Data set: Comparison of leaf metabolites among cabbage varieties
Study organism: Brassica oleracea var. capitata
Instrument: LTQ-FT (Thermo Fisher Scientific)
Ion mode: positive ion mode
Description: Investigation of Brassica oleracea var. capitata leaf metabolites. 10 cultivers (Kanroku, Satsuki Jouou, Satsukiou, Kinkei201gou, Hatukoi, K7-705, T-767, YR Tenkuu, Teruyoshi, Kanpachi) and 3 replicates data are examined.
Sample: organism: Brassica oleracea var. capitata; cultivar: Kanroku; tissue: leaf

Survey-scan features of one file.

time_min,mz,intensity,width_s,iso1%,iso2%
35.99,695.464,1.5e4,44,53,-
35.99,378.017,8.4e3,109,-,-
35.99,1124.725,7.1e3,14,-,-
35.99,376.152,5.9e3,15,-,-
36.02,728.365,1.6e4,10,-,-
36.02,725.494,1.5e4,32,-,-
36.02,608.267,1.3e4,14,-,-
36.02,376.021,7.0e3,76,-,-
36.05,249.206,2.7e4,19,-,-
36.05,382.029,2.7e4,15,-,-
36.05,541.615,1.1e4,25,-,-
36.05,377.046,1.0e4,34,-,-
36.05,223.477,8.6e3,17,-,-
36.05,449.266,6.8e3,12,-,-
36.05,551.330,5.6e3,14,-,-
36.09,609.291,4.9e4,71,-,-
36.09,495.114,1.6e4,17,-,-
36.09,603.365,1.2e4,10,-,-
36.12,664.463,8.9e3,51,-,-
36.12,811.441,6.5e3,15,-,-
36.18,541.281,2.8e4,30,-,-
36.18,665.494,2.0e4,40,-,-
36.18,811.900,1.5e4,13,-,-
36.18,1146.753,1.1e4,22,-,-
36.18,389.111,1.1e4,55,-,-
36.18,1101.765,1.0e4,31,-,-
36.24,1121.730,1.6e4,17,-,-
36.24,376.015,5.1e3,13,-,-
36.30,381.035,3.4e4,13,-,-
36.30,833.500,9.8e3,61,-,-
36.30,223.473,9.7e3,15,-,-
36.30,811.879,6.6e3,34,-,-
36.34,249.206,3.4e4,10,-,-
36.34,1119.771,1.2e4,15,-,-
36.34,608.267,1.1e4,18,-,-
36.37,1124.723,1.0e4,23,-,-
36.40,267.236,2.9e4,7,-,-
36.43,551.351,3.2e4,21,-,-
36.43,404.211,2.9e4,12,-,-
36.43,404.216,1.7e4,9,-,-
36.43,271.187,1.3e4,7,-,-
36.46,266.231,4.3e4,19,-,-
36.46,418.222,4.0e4,11,-,-
36.46,766.205,3.0e4,12,-,-
36.46,726.506,1.7e4,49,-,-
36.46,652.405,1.4e4,8,-,-
36.49,432.238,3.3e4,12,-,-
36.49,790.339,3.0e4,9,-,-
36.49,811.309,2.3e4,13,-,-
36.49,285.133,2.2e4,12,-,-
36.49,612.288,1.5e4,16,-,-
36.49,1004.004,1.3e4,7,-,-
36.49,851.547,1.1e4,22,-,-
36.52,266.227,2.7e4,23,-,-
36.52,294.264,1.0e4,14,-,-
36.55,249.204,2.1e4,13,-,-
36.57,271.188,2.6e4,6,-,-
36.60,1123.717,2.4e4,16,-,-
36.60,315.093,1.8e4,72,-,-
36.62,493.117,1.6e4,10,-,-
36.65,253.093,2.3e4,13,-,-
36.65,379.029,1.6e4,50,-,-
36.68,1495.816,3.4e4,20,-,-
36.68,810.437,2.3e4,20,-,-
36.71,253.076,3.0e4,10,-,-
36.71,1124.602,2.4e4,26,-,-
36.71,540.593,1.9e4,28,-,-
36.71,861.340,1.6e4,12,-,-
36.74,811.402,2.7e4,32,-,-
36.74,495.113,2.5e4,20,-,-
36.74,1126.686,2.5e4,18,-,-
36.74,726.326,2.3e4,16,-,-
36.74,309.997,2.3e4,57,-,-
36.79,607.265,4.1e4,12,-,-
36.79,470.357,3.5e4,177,-,-
36.79,610.274,2.4e4,30,-,-
36.82,541.280,3.0e4,10,-,-
36.85,249.206,2.0e4,7,-,-
36.87,381.035,3.4e4,17,-,-
36.87,308.000,2.4e4,52,-,-
36.90,379.044,1.5e4,13,-,-
36.90,540.938,1.2e4,43,-,-
36.93,609.234,1.1e4,47,-,-
36.93,1101.765,9.3e3,58,-,-
36.93,1123.748,7.7e3,31,-,-
36.99,818.413,2.2e4,19,-,-
37.02,345.281,1.0e4,7,-,-
37.02,381.026,7.0e3,11,-,-
37.05,811.439,7.5e3,15,-,-
37.08,851.547,9.7e3,16,-,-
37.11,554.175,9.2e3,24,-,-
37.11,376.021,8.3e3,22,-,-
37.14,726.376,1.4e4,32,-,-
37.14,223.477,7.3e3,27,-,-
37.17,811.902,1.2e4,26,-,-
37.17,541.615,1.1e4,7,-,-
37.17,1119.766,7.7e3,13,-,-
37.17,470.348,6.4e3,9,-,-
37.20,476.277,4.2e4,11,45,-
37.20,551.853,2.9e4,101,-,-
37.23,609.291,4.6e4,43,-,-
37.23,1124.609,1.2e4,11,-,-
37.23,540.927,1.0e4,50,-,-
37.26,308.000,2.0e4,11,-,-
37.26,380.037,1.8e4,35,-,-
37.35,463.130,9.1e3,17,-,-
37.35,611.262,7.0e3,20,-,-
37.41,308.000,1.4e4,11,-,-
37.41,1118.764,1.2e4,104,-,-
37.48,728.366,1.8e4,20,-,-
37.51,551.351,3.0e4,35,-,-
37.51,608.268,1.1e4,13,-,-
37.51,694.453,9.9e3,23,-,-
37.51,142.097,8.5e3,24,-,-
37.51,378.017,6.7e3,22,-,-
37.51,1139.571,6.4e3,24,-,-
37.54,382.029,2.5e4,45,-,-
37.57,518.306,1.1e4,9,-,-
37.60,308.000,1.8e4,7,-,-
37.60,726.507,1.6e4,127,69,-
37.60,469.339,7.1e3,56,-,-
37.66,249.206,1.8e4,19,-,-
37.69,345.282,8.0e3,11,-,-
37.69,726.388,5.3e3,15,-,-
37.72,308.000,1.9e4,8,-,-
37.72,1146.755,1.3e4,31,-,-
37.72,381.026,5.7e3,33,-,-
37.75,1101.735,1.5e4,17,-,-
37.75,810.954,6.4e3,21,-,-
37.78,612.208,1.4e4,145,-,-
37.78,610.211,9.9e3,102,-,-
37.78,612.289,9.1e3,39,-,-
37.78,469.361,5.6e3,14,-,-
37.82,1123.748,1.0e4,23,-,-
37.82,1118.795,6.9e3,14,-,-
37.85,665.494,2.0e4,67,-,-
37.85,1119.771,1.0e4,26,-,-
37.85,811.878,9.6e3,13,-,-
37.88,726.346,1.5e4,21,-,-
37.91,721.445,6.5e3,17,-,-
37.95,381.035,3.7e4,27,17,-
37.95,249.206,2.1e4,27,-,-
37.95,599.409,1.5e4,15,-,-
37.98,223.480,1.3e4,36,-,-
37.98,545.944,1.0e4,9,-,-
38.01,308.000,1.8e4,19,-,-
38.01,254.089,1.2e4,15,-,-
38.01,712.491,9.3e3,15,-,-
38.01,609.235,8.0e3,25,-,-
38.04,1218.773,6.8e3,11,-,-
38.07,541.615,1.5e4,48,-,-
38.10,1124.722,1.2e4,15,-,-
38.10,834.505,1.1e4,23,-,-
38.14,811.901,1.1e4,23,-,-
38.14,810.454,1.0e4,87,-,-
38.17,315.093,1.8e4,71,-,-
38.17,595.471,1.0e4,15,-,-
38.20,376.021,1.1e4,77,-,-
38.20,540.603,9.5e3,27,-,-
38.20,239.212,7.4e3,15,-,-
38.23,1218.778,1.1e4,11,-,-
38.23,480.157,9.9e3,17,-,-
38.27,1104.705,1.2e4,120,-,-
38.27,810.956,6.2e3,17,-,-
38.30,223.483,1.3e4,32,-,-
38.30,540.939,1.2e4,21,-,-
38.30,612.289,1.1e4,33,-,-
38.30,379.044,9.9e3,54,-,-
38.30,727.328,9.1e3,75,-,-
38.30,708.434,7.3e3,19,-,-
38.33,876.532,1.8e4,12,-,-
38.36,308.000,1.9e4,19,-,-
38.36,493.117,1.4e4,102,-,-
38.36,727.510,8.9e3,10,-,-
38.36,540.927,8.6e3,37,-,-
38.43,615.404,1.4e4,10,-,-
38.46,832.506,1.6e4,11,-,-
38.46,611.263,9.4e3,38,-,-
38.46,726.390,6.5e3,13,-,-
38.49,249.206,1.9e4,29,-,-
38.49,235.185,1.1e4,31,-,-
38.55,601.350,1.4e4,42,-,-
38.61,788.479,2.5e4,9,-,-
38.61,309.997,2.2e4,71,-,-
38.61,224.185,1.3e4,83,-,-
38.61,376.287,7.4e3,15,-,-
38.65,308.000,2.5e4,29,-,-
38.65,818.914,1.6e4,23,-,-
38.65,540.603,1.1e4,11,-,-
38.68,198.185,1.0e4,9,-,-
38.68,834.504,8.9e3,15,-,-
38.68,810.954,8.1e3,21,-,-
38.68,811.904,7.8e3,29,-,-
38.71,609.291,4.6e4,63,-,-
38.71,266.232,4.3e4,29,-,-
38.71,383.367,1.6e4,36,-,-
38.71,1102.620,1.1e4,38,-,-
38.74,744.453,2.4e4,9,-,-
38.74,469.338,8.1e3,84,-,-
38.74,253.088,7.8e3,15,-,-
38.74,618.377,6.9e3,13,-,-
38.74,609.322,6.4e3,23,-,-
38.78,721.443,1.4e4,44,-,-
38.78,709.445,6.8e3,27,-,-
38.81,694.452,9.9e3,108,-,-
38.84,541.281,3.8e4,91,-,-
38.84,726.345,1.3e4,13,-,-
38.84,1101.736,1.2e4,23,96,-
38.87,478.292,4.1e4,11,-,-
38.87,359.261,7.6e3,11,-,-
38.90,700.426,2.0e4,8,-,-
38.90,1119.767,8.0e3,48,-,-
38.90,382.037,6.8e3,19,-,-
38.93,1101.767,9.2e3,75,-,-
38.93,376.288,7.2e3,15,-,-
38.93,811.440,7.0e3,40,-,-
38.93,540.630,5.7e3,21,-,-
38.97,610.274,2.0e4,21,-,-
38.97,835.521,1.4e4,21,-,-
39.00,266.232,4.4e4,19,-,-
39.00,632.400,2.0e4,42,-,-
39.00,640.286,1.2e4,38,-,-
39.00,835.536,1.1e4,36,-,-
39.00,540.621,8.3e3,50,-,-
39.03,495.113,2.0e4,23,-,-
39.03,1123.718,1.6e4,52,-,-
39.03,612.289,1.3e4,35,-,-
39.03,724.451,6.4e3,10,-,-
39.06,541.281,3.4e4,97,-,-
39.06,545.944,1.4e4,14,-,-
39.06,327.271,1.3e4,27,-,-
39.06,834.907,1.0e4,17,-,-
39.09,1218.773,8.5e3,17,-,-
39.16,383.367,1.9e4,29,-,-
39.16,1101.735,1.4e4,12,-,-
39.16,811.877,7.3e3,29,-,-
39.19,338.341,1.4e4,38,-,-
39.19,727.510,9.9e3,44,-,-
39.19,609.236,9.8e3,57,-,-
39.19,573.487,7.4e3,21,-,-
39.19,664.462,6.5e3,19,-,-
39.22,470.357,3.5e4,35,-,-
39.22,712.491,1.1e4,10,-,-
39.22,540.928,9.2e3,40,-,-
39.25,223.477,8.4e3,21,-,-
39.25,708.435,7.6e3,17,-,-
39.28,587.333,6.5e3,13,-,-
39.32,266.232,3.8e4,25,-,-
39.32,493.117,1.5e4,104,-,-
39.32,610.211,9.2e3,44,-,-
39.32,1123.531,6.5e3,12,-,-
39.35,603.365,1.3e4,77,-,-
39.35,723.461,1.1e4,21,-,-
39.38,308.000,2.6e4,23,-,-
39.38,309.997,2.0e4,15,-,-
39.38,812.421,9.4e3,19,-,-
39.41,595.471,1.1e4,21,-,-
39.41,1124.723,9.2e3,15,-,-
39.44,1118.764,1.2e4,35,-,-
39.44,611.263,6.4e3,29,-,-
39.48,546.277,1.4e4,8,-,-
39.48,376.287,6.2e3,21,-,-
39.48,697.481,5.9e3,13,-,-
39.51,266.232,4.0e4,12,-,-
39.51,478.292,3.6e4,10,-,-
39.51,224.185,1.3e4,52,-,-
39.54,551.351,3.3e4,44,-,-
39.54,810.342,6.5e3,17,-,-
39.54,469.363,6.1e3,10,-,-
39.57,631.397,3.2e4,169,-,-
39.57,338.341,2.1e4,31,-,-
39.57,309.997,2.0e4,23,-,-
39.57,249.206,1.9e4,45,-,-
39.57,696.468,1.2e4,50,-,-
39.57,540.956,6.2e3,23,-,-
39.60,726.377,9.4e3,31,-,-
39.60,727.328,8.7e3,74,-,-
39.60,657.266,7.8e3,25,-,-
39.60,631.374,7.5e3,13,-,-
39.60,1118.794,7.3e3,15,-,-
39.64,308.000,1.8e4,15,-,-
39.64,641.270,1.7e4,43,-,-
39.64,671.464,1.3e4,52,-,-
39.64,343.266,1.3e4,38,-,-
39.64,664.465,5.7e3,21,-,-
39.67,266.232,3.1e4,13,-,-
39.70,389.111,1.5e4,61,-,-
39.70,835.536,1.1e4,29,-,-
39.70,376.021,1.1e4,34,-,-
39.73,810.454,1.0e4,31,71,-
39.76,469.339,1.0e4,21,-,-
39.76,1120.771,9.5e3,8,-,-
39.80,288.253,1.1e4,15,-,-
39.80,811.439,8.1e3,17,-,-
39.83,391.284,9.2e3,15,-,-
39.83,224.185,8.2e3,23,-,-
39.83,745.505,7.8e3,13,-,-
39.83,236.177,6.9e3,23,-,-
39.86,610.273,1.9e4,11,-,-
39.86,327.271,1.4e4,26,-,-
39.86,779.526,1.3e4,23,-,-
39.86,1139.571,1.2e4,13,-,-
39.86,727.346,8.4e3,11,-,-
39.89,266.232,3.6e4,23,-,-
39.89,495.114,1.6e4,64,-,-
39.89,707.433,1.4e4,64,-,-
39.92,1146.755,1.1e4,41,-,-
39.92,480.157,1.0e4,105,-,-
39.95,628.194,1.1e4,38,-,-
39.98,382.029,3.0e4,9,-,-
39.98,540.604,1.4e4,28,60,-
39.98,235.185,9.2e3,15,-,-
40.02,1101.768,1.0e4,46,-,-
40.02,587.334,9.3e3,18,-,-
40.05,551.351,3.8e4,31,-,-
40.05,1118.647,2.2e4,315,-,-
40.05,223.485,1.2e4,13,-,-
40.05,540.622,9.0e3,28,-,-
40.05,610.331,6.3e3,13,-,-
40.08,541.616,8.2e3,7,-,-
40.11,338.341,3.2e4,7,-,-
40.11,380.038,1.9e4,11,-,-
40.11,601.349,1.5e4,59,-,-
40.14,327.271,1.5e4,11,-,-
40.14,376.020,7.8e3,29,-,-
40.14,610.211,7.2e3,11,-,-
40.17,1133.742,2.0e4,123,-,-
40.17,1121.732,1.7e4,91,-,-
40.17,810.454,1.3e4,15,-,-
40.17,618.377,9.6e3,11,-,-
40.17,253.081,6.6e3,37,-,-
40.17,1120.655,5.5e3,11,-,-
40.20,389.112,1.5e4,40,-,-
40.20,609.238,8.4e3,27,-,-
40.20,1118.792,8.2e3,22,-,-
40.20,834.477,7.0e3,31,-,-
40.23,609.291,4.5e4,21,-,-
40.26,539.627,1.2e4,9,-,-
40.29,266.232,3.7e4,24,-,-
40.29,253.086,3.0e4,50,-,-
40.29,469.339,7.0e3,15,-,-
40.32,338.341,3.2e4,13,-,-
40.32,470.357,2.8e4,143,-,-
40.32,608.266,1.1e4,19,-,-
40.32,610.306,1.1e4,46,-,-
40.32,1124.756,9.8e3,44,-,-
40.32,727.511,8.1e3,12,-,-
40.35,381.035,4.0e4,12,-,-
40.38,1119.647,1.8e4,14,-,-
40.41,446.252,2.1e4,8,-,-
40.41,249.206,1.7e4,17,-,-
40.41,709.447,1.1e4,47,-,-
40.41,743.486,9.9e3,10,-,-
40.41,338.334,9.7e3,12,-,-
40.41,341.251,9.5e3,14,-,-
40.44,383.367,2.0e4,119,-,-
40.44,223.486,9.7e3,12,-,-
40.44,712.492,8.8e3,19,-,-
40.46,460.269,2.2e4,15,-,-
40.49,432.243,4.9e4,15,27,-
40.49,338.341,4.2e4,15,-,-
40.49,299.149,3.6e4,10,-,-
40.49,811.401,2.6e4,33,-,-
40.49,812.421,1.7e4,24,-,-
40.49,416.210,1.4e4,12,-,-
40.49,359.261,1.0e4,42,-,-
40.52,867.372,4.4e4,12,-,-
40.52,794.236,4.3e4,13,-,-
40.52,531.274,3.7e4,7,23,-
40.52,790.203,3.2e4,10,30,63
40.52,846.395,3.0e4,12,53,-
40.52,382.029,3.0e4,49,-,-
40.52,1017.518,1.9e4,10,105,-
40.52,437.193,1.5e4,7,-,-
40.52,810.939,1.4e4,47,55,-
40.52,315.093,1.3e4,35,-,-
40.52,867.324,9.9e3,10,-,-
40.55,1192.743,3.2e4,12,58,-
40.55,532.272,1.7e4,18,-,-
40.55,671.464,1.7e4,16,-,-
40.55,216.116,1.5e4,12,-,-
40.55,377.047,1.3e4,38,-,-
40.55,792.222,1.2e4,7,-,-
40.55,532.348,1.2e4,8,-,-
40.55,611.262,6.9e3,13,-,-
40.58,376.051,7.5e3,19,-,-
40.60,1123.717,2.0e4,90,-,-
40.60,540.938,1.5e4,14,-,-
40.60,376.021,1.1e4,27,-,-
40.60,235.186,8.6e3,12,-,-
40.63,308.000,2.2e4,31,-,-
40.63,608.267,1.1e4,37,-,-
40.63,1150.618,8.7e3,9,-,-
40.66,266.232,3.7e4,16,-,-
40.66,835.521,1.4e4,35,-,-
40.69,309.997,2.1e4,32,-,-
40.69,541.614,1.3e4,33,-,-
40.72,599.409,3.9e4,11,41,-
40.72,376.021,9.5e3,22,-,-
40.75,308.000,2.6e4,9,-,-
